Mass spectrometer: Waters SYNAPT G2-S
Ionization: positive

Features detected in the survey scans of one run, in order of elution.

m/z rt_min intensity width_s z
365.1058 5.18 4.3e2 61 -
309.9364 5.24 5.7e2 41 -
765.3607 5.43 7.7e2 20 -
140.9937 5.43 5.4e2 36 -
755.3665 5.51 5.4e4 16 1
755.1160 5.51 3.4e4 16 2
755.8680 5.51 2.4e4 16 -
764.8541 5.51 3.2e3 23 -
612.0842 5.51 2.5e3 28 -
768.8473 5.51 2.5e3 21 -
769.0950 5.51 2.2e3 20 2
612.2837 5.51 2.1e3 16 -
764.6037 5.51 1.8e3 25 -
611.8843 5.51 1.5e3 16 -
615.2762 5.51 1.2e3 21 -
615.0773 5.51 1.1e3 28 -
615.4812 5.51 1.1e3 25 -
768.5966 5.51 7.5e2 36 -
288.9198 5.51 5.3e2 120 -
192.9471 5.51 5.0e2 32 -
102.9542 5.57 4.6e2 53 -
286.9205 5.57 4.4e2 69 -
233.0780 5.65 4.7e3 15 -
780.5889 5.65 1.5e3 15 -
780.9854 5.65 9.7e2 25 -
648.5025 5.70 2.3e3 12 -
777.5970 5.76 2.1e3 15 -
117.9594 5.76 1.1e3 236 -
714.7009 5.84 1.4e3 23 -
241.8831 5.84 7.1e2 45 -
715.1953 5.90 2.3e4 20 -
715.0292 5.90 1.8e4 20 3
714.8628 5.90 7.7e3 20 -
756.3606 5.90 3.7e3 17 -
613.0281 5.90 3.0e3 13 -
794.8510 5.90 1.4e3 29 -
279.0925 5.90 1.4e3 253 -
765.3478 5.90 1.3e3 20 -
765.5952 5.90 1.2e3 17 -
823.6308 6.04 6.1e3 12 -
